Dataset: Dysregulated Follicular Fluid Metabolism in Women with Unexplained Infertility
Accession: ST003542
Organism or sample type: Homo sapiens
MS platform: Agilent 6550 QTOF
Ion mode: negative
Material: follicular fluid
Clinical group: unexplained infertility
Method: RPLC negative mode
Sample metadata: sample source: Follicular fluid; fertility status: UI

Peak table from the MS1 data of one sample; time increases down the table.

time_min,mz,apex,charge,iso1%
7.33,229.8749,5.1e2,-,-
7.33,608.2667,5.1e2,-,-
7.39,380.9820,2.2e3,-,-
7.39,495.2831,2.1e3,-,-
7.39,398.9830,2.0e3,-,-
7.39,490.9908,1.6e3,-,-
7.39,414.9864,1.5e3,-,-
7.39,348.9896,1.4e3,-,-
7.39,344.9797,1.3e3,-,-
7.39,318.9865,1.2e3,-,-
7.39,254.9842,1.2e3,-,-
7.39,556.9962,1.1e3,-,-
7.39,252.9851,8.6e2,-,-
7.39,599.2457,7.5e2,-,-
7.39,631.2356,7.4e2,-,-
7.41,156.8927,2.1e3,-,-
7.41,486.9963,1.6e3,-,-
7.41,412.9895,1.6e3,-,-
7.41,545.0037,1.2e3,-,-
7.41,350.9936,1.2e3,-,-
7.41,444.2566,1.2e3,-,-
7.41,286.9889,1.1e3,-,-
7.41,584.9951,1.0e3,-,-
7.41,591.0101,7.4e2,-,-
7.41,417.2936,6.4e2,-,-
7.41,132.9200,5.9e2,-,-
7.41,659.0276,5.4e2,-,-
7.41,494.2787,5.3e2,-,-
7.41,494.3160,4.7e2,-,-
7.41,115.9192,4.5e2,-,-
7.42,372.9870,1.6e3,-,-
7.42,532.9931,1.5e3,-,-
7.42,481.0011,1.3e3,-,-
7.42,496.9967,1.3e3,-,-
7.42,364.9854,1.3e3,-,-
7.42,407.2732,1.3e3,-,-
7.42,350.9893,1.2e3,-,-
7.42,563.0056,1.1e3,-,-
7.42,370.9874,1.0e3,-,-
7.42,472.2873,1.0e3,-,-
7.42,310.9861,1.0e3,-,-
7.42,218.9843,9.9e2,-,-
7.42,158.8914,7.8e2,-,-
7.42,224.9937,7.7e2,-,-
7.42,473.2945,7.5e2,-,-
7.42,277.1420,6.9e2,-,-
7.42,173.8388,5.4e2,-,-
7.47,415.2784,1.9e3,1,42
7.47,374.9827,1.7e3,-,-
7.47,301.1151,1.6e3,-,-
7.47,499.2847,1.4e3,-,-
7.47,394.9904,1.4e3,-,-
7.47,516.9970,1.3e3,-,-
7.47,583.0048,1.2e3,-,-
7.47,228.9846,1.0e3,-,-
7.47,134.0719,7.6e2,-,-
7.47,460.2874,6.5e2,-,-
7.51,504.9985,2.0e3,-,-
7.51,406.9873,1.7e3,-,-
7.51,368.9875,1.6e3,-,-
7.51,471.2936,1.5e3,-,-
7.51,559.0081,1.1e3,-,-
7.51,240.9878,1.1e3,-,-
7.51,150.8623,8.3e2,-,-
7.51,556.2430,7.2e2,-,-
7.51,202.9231,5.2e2,-,-
7.57,500.2503,1.6e3,-,-
7.57,484.9885,1.4e3,-,-
7.57,460.9873,1.2e3,-,-
7.57,588.9998,1.1e3,-,-
7.57,134.8676,1.1e3,-,-
7.57,332.9842,9.6e2,-,-
7.57,202.9909,7.3e2,-,-
7.57,464.2615,6.7e2,-,-
7.57,144.9890,4.9e2,-,-
7.61,400.9879,1.5e3,-,-
7.61,476.9950,1.4e3,-,-
7.61,496.9882,1.4e3,-,-
7.61,457.1690,9.9e2,-,-
7.61,294.9798,9.1e2,-,-
7.61,130.9906,7.3e2,-,-
7.61,176.9958,6.2e2,-,-
7.61,539.2328,6.1e2,-,-
7.61,192.8913,6.0e2,-,-
7.62,416.9915,1.8e3,-,-
7.62,463.2517,1.8e3,-,-
7.62,438.9876,1.8e3,-,-
7.62,490.9854,1.8e3,-,-
7.62,361.2304,1.5e3,-,-
7.62,176.8312,1.4e3,-,-
7.62,283.1330,1.2e3,-,-
7.62,603.0073,1.2e3,-,-
7.62,326.9850,1.1e3,-,-
7.62,607.0100,1.1e3,-,-
7.62,308.9944,9.8e2,-,-
7.62,371.2183,6.9e2,-,-
7.62,312.9845,6.9e2,-,-
7.62,245.0006,6.1e2,-,-
7.62,277.1382,5.9e2,-,-
7.67,522.9930,2.0e3,-,-
